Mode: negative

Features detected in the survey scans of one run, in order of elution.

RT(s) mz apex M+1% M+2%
333 695.254 1.8e1 - -
334 248.941 2.0e1 - -
336 853.317 2.5e1 - -
336 987.346 1.4e1 - -
337 777.301 2.1e1 - -
337 822.311 1.6e1 - -
339 498.192 1.7e1 - -
340 482.190 2.3e1 - -
342 1201.417 2.3e1 - -
343 474.126 2.4e1 - -
343 467.191 1.7e1 - -
344 200.892 1.7e1 - -
345 1013.346 2.1e1 - -
346 691.255 2.4e1 - -
346 137.009 1.3e1 - -
347 142.896 1.3e1 - -
348 972.321 1.7e1 - -
349 971.339 1.9e1 - -
349 999.368 1.8e1 - -
349 684.192 1.3e1 - -
350 523.351 1.9e1 - -
350 250.942 1.7e1 - -
350 305.784 9.1e0 - -
351 652.253 1.9e1 - -
351 1006.362 1.2e1 - -
352 953.324 1.5e1 - -
353 841.282 1.4e1 - -
353 494.182 8.2e0 - -
354 703.175 1.4e1 - -
355 146.896 2.3e1 - -
357 246.944 1.6e1 - -
357 701.180 1.2e1 - -
357 827.291 1.1e1 - -
358 144.895 2.0e1 - -
358 761.140 1.3e1 - -
359 140.900 2.0e1 - -
359 248.938 1.9e1 - -
360 1005.346 2.3e1 - -
360 602.271 2.1e1 - -
361 749.177 2.5e1 - -
361 636.261 2.4e1 - -
361 823.125 1.1e1 - -
363 971.349 2.1e1 - -
363 711.255 1.5e1 - -
364 601.087 2.0e1 - -
364 559.123 2.0e1 - -
364 511.031 1.8e1 - -
364 743.276 1.3e1 - -
366 854.320 1.9e1 - -
366 859.311 1.4e1 - -
366 1002.325 1.2e1 - -
366 819.141 9.1e0 - -
368 596.105 2.3e1 - -
368 143.897 1.9e1 - -
368 822.184 1.8e1 - -
369 602.277 1.8e1 - -
369 777.302 1.1e1 - -
370 1204.459 1.2e1 - -
370 190.888 9.1e0 - -
371 140.900 1.6e1 - -
372 761.176 2.4e1 - -
372 985.298 1.6e1 - -
372 762.169 1.3e1 - -
372 700.059 1.2e1 - -
373 100.935 1.0e1 - -
374 308.787 9.1e0 - -
375 820.310 2.4e1 - -
375 250.940 1.5e1 - -
377 626.078 2.3e1 - -
377 853.309 2.2e1 - -
377 563.340 1.9e1 - -
377 1031.396 1.3e1 - -
379 592.130 2.6e1 - -
379 633.086 2.4e1 - -
379 747.031 2.0e1 - -
379 600.243 1.7e1 - -
379 822.329 1.4e1 - -
380 599.258 2.5e1 - -
380 700.086 1.6e1 - -
380 739.015 1.5e1 - -
381 709.263 1.8e1 - -
381 1033.337 1.4e1 - -
381 137.009 1.3e1 - -
382 200.893 2.3e1 - -
383 849.310 2.3e1 - -
383 146.895 1.7e1 - -
384 587.245 1.7e1 - -
387 143.900 1.9e1 - -
390 632.259 2.0e1 - -
391 115.921 1.8e1 - -
391 945.359 1.6e1 - -
391 575.288 1.2e1 - -
392 753.272 9.1e0 - -
393 619.276 2.5e1 - -
393 304.779 1.3e1 - -
394 694.272 2.1e1 - -
394 671.164 1.7e1 - -
394 248.943 1.6e1 - -
394 176.844 1.5e1 - -
395 605.358 2.3e1 - -
395 178.843 1.9e1 - -
396 709.393 9.8e0 - -
397 133.013 2.4e1 - -
397 353.037 2.3e1 - -
397 669.073 1.6e1 - -
397 115.004 1.4e1 - -
397 597.099 1.1e1 - -
397 101.969 8.1e0 - -
398 635.256 1.8e1 - -
398 1029.396 6.1e0 - -
399 200.896 1.7e1 - -
401 663.263 2.6e1 - -
401 701.176 1.7e1 - -
401 248.940 1.5e1 - -
401 597.244 6.2e0 - -
403 144.899 2.4e1 - -
403 543.312 1.2e1 - -
404 600.244 2.3e1 - -
404 140.899 1.9e1 - -
404 903.392 1.0e1 - -
404 329.115 9.1e0 - -
405 843.293 2.0e1 - -
405 247.934 8.1e0 - -
407 1235.505 1.7e1 - -
407 429.211 1.6e1 - -
407 931.400 1.3e1 - -
407 630.246 1.1e1 - -
407 240.864 1.0e1 - -
407 202.893 7.1e0 - -
408 249.109 1.5e1 - -
408 200.892 1.2e1 - -
408 187.886 9.1e0 - -
409 115.920 1.9e1 - -
409 635.246 1.8e1 - -
409 145.897 1.4e1 - -
410 648.257 2.0e1 - -
412 1265.518 1.1e1 - -
413 616.248 1.8e1 - -
413 248.936 1.3e1 - -
413 958.387 9.1e0 - -
413 1279.442 8.5e0 - -
414 603.239 1.8e1 - -
414 571.252 1.1e1 - -
414 166.887 6.1e0 - -
415 329.113 1.3e1 - -
415 885.374 6.8e0 - -
416 747.314 9.1e0 - -
417 306.788 1.5e1 - -
417 148.902 1.1e1 - -
418 143.897 1.4e1 - -
418 599.234 1.3e1 - -
419 137.009 1.2e1 - -
419 302.783 1.0e1 - -
420 646.248 2.1e1 - -
420 760.186 1.7e1 - -
421 718.172 2.1e1 - -
423 764.137 2.3e1 - -
423 708.284 2.1e1 - -
423 1263.491 1.0e1 - -
423 1281.458 7.1e0 - -
424 600.241 2.0e1 - -
424 762.148 1.7e1 - -
424 246.935 1.3e1 - -
424 247.101 7.1e0 - -
425 144.893 2.3e1 - -
425 140.901 2.2e1 - -
425 758.143 2.1e1 - -
425 143.901 2.0e1 - -
425 676.169 2.0e1 - -
425 1300.411 6.1e0 - -
426 615.262 2.5e1 - -
426 100.933 1.5e1 - -
426 717.171 1.3e1 - -
426 145.900 1.3e1 - -
426 649.239 1.2e1 - -
426 112.987 7.1e0 - -
427 200.892 2.0e1 - -
427 629.263 2.0e1 - -
427 829.215 1.3e1 - -
427 190.888 1.2e1 - -
427 419.043 1.1e1 - -
429 304.779 1.6e1 - -
430 421.050 2.4e1 - -
430 1249.528 2.3e1 - -
430 161.133 2.3e1 - -
432 178.842 2.1e1 - -
432 240.860 1.7e1 - -
432 957.361 1.3e1 - -
432 188.885 1.0e1 - -
433 643.245 2.4e1 - -
433 270.867 1.1e1 - -
433 103.920 8.1e0 - -
433 929.368 6.1e0 - -
434 675.253 9.3e0 - -
434 260.826 8.1e0 - -
434 1231.494 8.1e0 - -
434 390.803 6.1e0 - -
435 601.266 2.4e1 - -
435 588.227 1.5e1 - -
435 102.952 1.1e1 - -
